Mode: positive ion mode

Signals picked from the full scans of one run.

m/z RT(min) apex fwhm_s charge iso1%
142.957 0.08 1.4e1 5 - -
159.964 0.10 1.2e1 6 - -
117.932 0.14 2.6e1 5 - -
128.950 0.15 3.9e1 6 - -
139.961 0.18 1.7e1 7 - -
128.948 0.19 3.4e1 7 1 9
112.959 0.19 1.3e1 3 - -
107.949 0.19 1.3e1 7 - -
118.943 0.21 1.5e1 7 - -
149.952 0.24 1.2e1 5 - -
128.952 0.25 3.6e1 15 - -
112.954 0.26 1.3e1 6 - -
135.947 0.27 1.4e1 4 - -
130.965 0.33 4.0e1 22 - -
186.952 0.33 2.0e1 4 - -
143.956 0.35 2.3e1 12 - -
112.958 0.36 1.9e1 2 - -
158.960 0.37 7.2e1 8 - -
142.965 0.37 1.4e1 5 - -
117.936 0.38 2.8e1 8 - -
128.948 0.42 3.3e1 9 - -
117.933 0.44 2.6e1 6 - -
186.952 0.45 3.3e1 5 - -
118.941 0.49 1.4e1 12 - -
113.962 0.54 4.9e1 15 - -
158.958 0.56 6.9e1 11 - -
128.950 0.56 3.6e1 11 - -
139.960 0.56 1.2e1 3 - -
117.932 0.57 2.2e1 6 - -
159.960 0.61 1.2e1 3 - -
258.872 0.64 1.2e1 3 - -
146.162 0.69 6.9e1 4 - -
129.135 0.69 2.4e1 3 - -
300.902 0.70 5.7e1 4 - -
301.895 0.70 5.4e1 2 - -
612.873 0.70 4.7e1 3 - -
785.796 0.70 3.9e1 3 - -
783.818 0.70 2.3e1 4 - -
151.950 0.70 1.5e1 3 - -
915.746 0.70 1.2e1 3 - -
526.892 0.71 7.0e1 3 - -
129.035 0.71 6.5e1 4 - -
527.864 0.71 6.5e1 4 - -
524.892 0.71 6.2e1 4 - -
269.942 0.71 6.1e1 4 - -
110.263 0.71 4.3e1 3 - -
105.003 0.71 4.2e1 4 - -
243.015 0.71 3.5e1 4 - -
498.895 0.71 3.3e1 3 - -
586.794 0.71 3.2e1 4 - -
152.036 0.71 2.9e1 4 - -
451.901 0.71 2.5e1 3 - -
587.816 0.71 2.4e1 3 - -
870.797 0.71 2.4e1 3 - -
869.818 0.71 2.2e1 3 - -
682.805 0.71 1.9e1 3 - -
110.307 0.71 1.9e1 2 - -
157.029 0.71 1.6e1 3 - -
841.802 0.71 1.5e1 4 - -
410.922 0.72 7.6e1 3 - -
256.938 0.72 6.7e1 4 - -
327.895 0.72 5.7e1 3 - -
557.843 0.72 5.2e1 3 - -
285.892 0.72 5.1e1 4 - -
674.803 0.72 4.9e1 3 - -
330.842 0.72 4.5e1 5 - -
483.844 0.72 4.5e1 3 - -
615.847 0.72 3.7e1 3 - -
153.033 0.72 2.9e1 4 - -
368.869 0.72 2.9e1 4 - -
728.817 0.72 2.4e1 4 - -
644.833 0.73 5.8e1 3 - -
558.836 0.73 4.5e1 3 - -
115.987 0.73 3.8e1 5 - -
232.920 0.73 3.7e1 5 - -
245.863 0.73 3.4e1 3 - -
145.938 0.73 3.3e1 3 - -
241.997 0.73 3.0e1 3 - -
560.799 0.73 2.4e1 4 - -
367.878 0.73 2.3e1 5 - -
181.987 0.73 1.2e1 4 - -
117.946 0.74 5.7e1 3 - -
116.984 0.74 3.2e1 4 - -
105.962 0.74 1.5e1 4 - -
998.534 0.78 7.6e1 2 - -
512.771 0.78 7.3e1 3 - -
1016.524 0.79 6.9e1 2 - -
1104.452 0.79 6.2e1 3 - -
1450.298 0.79 4.1e1 3 - -
1182.441 0.79 6.3e1 3 - -
956.526 0.79 5.6e1 3 - -
1184.436 0.79 5.3e1 3 - -
210.881 0.79 5.1e1 3 - -
1115.464 0.79 5.1e1 3 - -
949.538 0.79 4.2e1 3 - -
882.560 0.80 6.1e1 4 - -
1201.406 0.80 4.0e1 2 - -
1328.362 0.80 3.0e1 2 - -
582.680 0.83 6.7e1 2 - -
304.142 0.83 4.5e1 4 - -
312.818 0.85 3.7e1 2 - -
131.051 0.85 5.4e1 3 - -
120.063 0.85 5.1e1 4 - -
646.710 0.85 1.6e1 4 - -
173.018 0.85 1.6e1 4 - -
285.007 0.86 4.7e1 5 - -
169.054 0.86 1.7e1 3 - -
418.921 0.86 1.7e1 3 - -
177.061 0.88 4.3e1 4 - -
116.042 0.90 4.3e1 2 - -
145.043 0.90 1.6e1 4 - -
265.012 0.93 7.1e1 7 - -
725.182 0.93 6.0e1 3 - -
104.066 0.93 2.3e1 4 - -
1189.412 0.94 5.5e1 2 - -
187.101 0.94 4.4e1 3 - -
109.029 0.94 4.3e1 3 - -
867.758 0.94 3.0e1 2 - -
1032.275 0.95 6.7e1 2 - -
136.059 0.95 5.7e1 3 - -
1066.292 0.95 5.5e1 3 - -
112.049 0.95 5.2e1 3 - -
152.055 0.95 4.9e1 3 - -
115.037 0.95 4.6e1 5 - -
360.148 0.95 4.0e1 4 - -
160.093 0.95 2.7e1 4 - -
146.088 0.96 4.6e1 2 - -
414.033 0.96 3.4e1 4 - -
219.098 0.96 3.3e1 3 - -
475.166 0.96 3.2e1 3 - -
837.106 0.96 3.0e1 6 - -
448.157 0.96 2.7e1 4 - -
805.172 0.96 3.5e1 6 - -
128.068 0.96 2.5e1 2 - -
797.126 0.97 4.3e1 5 - -
776.103 0.97 4.1e1 4 - -
645.149 0.97 2.3e1 4 - -
859.102 0.98 5.7e1 3 - -
553.046 0.98 3.4e1 3 - -
874.078 0.98 2.5e1 4 - -
463.049 0.99 2.6e1 4 - -
860.116 0.99 2.1e1 3 - -
495.003 1.01 3.7e1 6 - -
433.014 1.01 2.1e1 8 - -
486.021 1.01 1.7e1 3 - -
531.060 1.01 2.5e1 4 - -
174.887 1.01 1.7e1 5 - -
493.040 1.01 1.6e1 3 - -
219.021 1.02 2.0e1 4 - -
305.998 1.02 1.8e1 4 - -
113.958 1.02 1.5e1 6 - -
119.088 1.02 1.3e1 6 - -
230.987 1.03 3.2e1 3 - -
184.065 1.04 1.6e1 5 - -
175.114 1.05 1.4e1 3 - -
141.958 1.06 1.9e1 3 - -
603.059 1.06 1.1e1 3 - -
230.993 1.07 2.9e1 3 - -
189.036 1.08 3.4e1 12 - -
129.014 1.08 1.4e1 6 - -
177.952 1.09 1.4e1 4 - -
113.962 1.11 1.9e1 4 - -
293.005 1.11 1.5e1 4 - -
128.945 1.12 1.3e1 4 - -
363.001 1.12 3.5e1 7 - -
115.035 1.12 2.5e1 8 - -
291.009 1.12 1.9e1 7 - -
333.966 1.12 1.5e1 4 - -
321.957 1.13 4.1e1 7 - -
147.076 1.13 3.2e1 7 - -
134.045 1.13 2.2e1 6 - -
334.967 1.13 1.7e1 4 - -
322.968 1.14 4.3e1 6 - -
157.009 1.14 4.1e1 9 - -
102.052 1.14 1.3e1 3 - -
247.039 1.15 5.6e1 10 - -
205.947 1.15 3.2e1 8 - -
393.974 1.15 2.1e1 5 - -
138.050 1.16 1.6e1 5 - -
275.977 1.18 2.2e1 5 - -
362.992 1.20 3.8e1 4 - -
139.030 1.20 1.8e1 3 - -
158.958 1.21 2.4e1 8 - -
130.962 1.22 2.1e1 7 - -
259.958 1.22 1.9e1 6 - -
134.046 1.22 1.3e1 4 - -
365.097 1.24 2.1e1 4 - -
230.988 1.24 1.1e1 5 - -
113.963 1.25 3.0e1 8 - -
148.057 1.26 3.7e1 3 - -
174.073 1.27 3.7e1 4 - -
382.076 1.27 1.9e1 6 - -
128.068 1.28 2.1e1 4 - -
396.025 1.29 1.6e1 3 - -
139.033 1.29 1.3e1 4 - -
152.057 1.29 4.2e1 6 - -
101.023 1.30 2.8e1 4 - -
145.963 1.30 2.0e1 8 - -
115.037 1.31 3.1e1 12 - -
116.069 1.31 1.2e1 7 - -
136.059 1.32 6.2e1 2 - -
133.051 1.32 1.5e1 5 - -
161.089 1.33 7.3e1 3 - -
127.038 1.33 1.8e1 13 - -
175.111 1.33 1.3e1 3 - -
124.039 1.34 4.1e1 3 - -
242.989 1.34 5.9e1 7 - -
148.061 1.34 3.2e1 4 - -
125.025 1.34 1.8e1 5 - -
227.013 1.34 1.4e1 4 - -
169.009 1.35 6.1e1 8 - -
113.021 1.35 2.6e1 4 - -
141.015 1.36 1.4e1 3 - -
141.958 1.37 3.2e1 6 - -
134.041 1.37 1.4e1 7 - -
158.956 1.38 3.0e1 5 - -
449.982 1.38 1.1e1 2 - -
128.950 1.39 2.3e1 9 - -
127.033 1.39 1.4e1 7 - -
381.081 1.40 5.3e1 2 - -
277.031 1.40 4.1e1 3 - -
130.046 1.40 2.4e1 3 - -
145.015 1.40 1.5e1 4 - -
148.055 1.40 2.3e1 7 - -
463.981 1.40 1.8e1 6 - -
269.964 1.41 1.8e1 4 - -
433.969 1.41 1.7e1 4 - -
104.051 1.43 4.3e1 4 - -
314.966 1.43 1.3e1 4 - -
130.967 1.44 2.4e1 8 - -
123.054 1.44 1.2e1 5 - -
322.079 1.45 1.3e1 8 - -
128.945 1.45 2.2e1 4 - -
130.048 1.47 2.1e1 3 - -
453.953 1.47 1.8e1 4 - -
170.014 1.47 1.8e1 6 - -
203.051 1.47 1.3e1 5 - -
461.962 1.48 2.5e1 3 - -
113.964 1.48 1.6e1 4 - -
143.952 1.49 1.6e1 7 - -
143.030 1.50 5.3e1 7 - -
449.965 1.51 6.4e1 4 - -
227.014 1.51 5.3e1 5 - -
405.972 1.51 4.4e1 5 - -
462.970 1.51 2.9e1 3 - -
125.021 1.51 5.5e1 7 - -
113.022 1.51 5.3e1 7 - -
454.983 1.51 1.7e1 5 - -
123.005 1.51 1.7e1 5 - -
461.945 1.51 1.5e1 4 - -
222.056 1.52 5.7e1 4 1 16
175.019 1.53 4.1e1 7 - -
425.990 1.53 1.8e1 3 - -
439.981 1.55 3.6e1 6 - -
189.117 1.55 2.6e1 4 - -
435.968 1.55 1.9e1 4 - -
215.012 1.56 5.9e1 5 - -
335.943 1.56 3.5e1 8 - -
157.011 1.56 7.0e1 7 - -
440.977 1.56 5.9e1 4 - -
230.987 1.56 5.0e1 7 - -
322.076 1.56 1.8e1 7 - -
263.954 1.58 3.4e1 6 - -
175.107 1.59 1.9e1 4 - -
187.102 1.60 1.8e1 2 - -
229.150 1.61 3.3e1 6 - -
113.964 1.61 2.2e1 3 - -
406.138 1.62 2.4e1 5 - -
141.956 1.63 5.5e1 6 - -
188.089 1.66 2.0e1 5 - -
544.131 1.66 1.3e1 4 - -
128.949 1.67 3.0e1 18 - -
337.079 1.67 5.8e1 4 1 28
348.067 1.67 3.1e1 9 - -
211.961 1.67 2.0e1 4 - -
228.959 1.68 4.3e1 5 - -
228.964 1.71 5.1e1 4 - -
143.954 1.72 1.8e1 6 - -
673.157 1.72 1.4e1 7 - -
141.957 1.73 4.9e1 12 - -
143.030 1.73 1.4e1 7 - -
170.074 1.75 3.0e1 3 - -
113.959 1.75 2.4e1 3 - -
115.040 1.75 1.2e1 5 - -
124.048 1.76 5.3e1 5 - -
360.137 1.77 1.4e1 5 - -
121.063 1.78 5.4e1 4 - -
114.068 1.78 1.4e1 3 - -
385.076 1.80 3.6e1 5 - -
172.054 1.80 2.7e1 3 - -
143.957 1.80 2.1e1 3 - -
568.129 1.80 1.7e1 3 - -
130.965 1.81 3.2e1 23 - -
190.067 1.81 3.2e1 4 - -
158.959 1.83 4.9e1 18 - -
245.071 1.83 5.1e1 3 - -
114.969 1.84 1.2e1 5 - -
114.067 1.86 1.4e1 4 - -
538.119 1.87 4.2e1 6 - -
667.067 1.87 2.0e1 5 - -
119.047 1.88 6.3e1 4 - -
269.557 1.88 1.8e1 5 - -
166.055 1.89 6.7e1 3 - -
290.969 1.89 4.3e1 3 - -
189.953 1.89 4.3e1 4 - -
538.107 1.89 4.3e1 5 - -
298.556 1.89 3.4e1 4 - -
471.031 1.89 2.0e1 3 - -
152.055 1.89 5.8e1 4 - -
219.131 1.89 4.5e1 2 - -
275.551 1.89 2.9e1 5 - -
241.147 1.90 4.0e1 9 - -
260.159 1.91 4.5e1 3 - -
170.042 1.93 5.5e1 5 - -
189.119 1.93 3.6e1 3 - -
205.034 1.94 2.7e1 5 - -
169.011 1.94 2.9e1 4 - -
121.061 1.97 2.3e1 3 - -
267.960 1.98 1.1e1 3 - -
219.127 2.00 4.2e1 3 - -
128.952 2.02 3.6e1 7 - -
193.123 2.04 2.1e1 4 - -
116.070 2.05 3.1e1 4 - -
241.149 2.09 3.0e1 5 - -
130.964 2.12 4.6e1 39 - -
171.027 2.13 3.6e1 3 - -
186.955 2.13 2.7e1 9 - -
145.928 2.13 1.3e1 5 - -
166.080 2.13 1.3e1 3 - -
113.962 2.14 4.7e1 15 - -
153.017 2.14 2.7e1 4 - -
422.097 2.16 3.0e1 3 - -
112.954 2.16 1.2e1 3 - -
128.951 2.16 4.0e1 8 - -
130.962 2.19 4.2e1 4 - -
568.112 2.21 5.4e1 4 - -
114.971 2.21 1.4e1 8 - -
568.125 2.22 4.2e1 3 - -
304.144 2.23 2.1e1 4 - -
150.051 2.24 1.4e1 3 - -
111.016 2.27 1.4e1 9 - -
323.065 2.27 1.2e1 4 - -
239.099 2.28 2.5e1 2 - -
141.051 2.31 2.2e1 4 - -
538.116 2.32 7.2e1 3 - -
189.117 2.33 6.5e1 3 - -
128.948 2.33 4.1e1 14 - -
346.190 2.33 1.7e1 2 - -
283.126 2.34 4.8e1 3 - -
347.106 2.34 1.1e1 3 - -
271.070 2.38 2.6e1 5 - -
112.955 2.40 1.3e1 10 - -
186.951 2.41 2.2e1 6 - -
459.200 2.41 1.4e1 4 - -
114.970 2.42 1.3e1 6 - -
376.161 2.43 1.6e1 5 - -
166.079 2.43 1.5e1 3 - -
145.930 2.43 1.5e1 6 - -
121.083 2.44 2.6e1 3 - -
169.047 2.44 3.5e1 3 - -
115.962 2.46 1.6e1 6 - -
113.963 2.49 4.9e1 25 - -
141.958 2.49 4.7e1 6 - -
141.955 2.53 4.2e1 6 - -
111.021 2.54 1.3e1 5 - -
745.379 2.55 1.5e1 5 - -
131.046 2.56 6.2e1 3 - -
149.056 2.56 5.6e1 2 - -
107.049 2.56 1.8e1 2 - -
182.960 2.56 1.1e1 8 - -
186.953 2.58 2.6e1 5 - -
137.057 2.59 6.4e1 2 - -
311.119 2.60 5.8e1 3 - -
179.065 2.60 4.4e1 3 - -
379.149 2.60 2.9e1 4 - -
219.129 2.60 1.8e1 4 - -
344.082 2.60 4.1e1 2 - -
362.183 2.61 1.3e1 6 - -
368.093 2.62 5.0e1 3 - -
113.961 2.64 4.4e1 12 - -
404.143 2.64 2.1e1 3 - -
390.172 2.65 1.3e1 2 - -
155.030 2.66 3.6e1 4 - -
369.990 2.66 5.2e1 3 - -
217.103 2.67 5.4e1 3 - -
137.022 2.67 1.6e1 3 - -
141.957 2.68 4.4e1 35 - -
227.098 2.68 2.1e1 4 - -
123.041 2.68 1.7e1 3 - -
128.947 2.71 4.0e1 15 - -
202.104 2.71 5.6e1 2 - -
308.081 2.71 3.8e1 7 - -
173.127 2.73 2.6e1 2 - -
132.100 2.73 1.5e1 3 - -
157.996 2.77 1.5e1 4 - -
158.077 2.77 2.0e1 4 - -
114.970 2.78 1.4e1 4 - -
404.139 2.79 4.8e1 3 - -
113.960 2.80 5.0e1 3 - -
111.016 2.80 3.0e1 19 - -
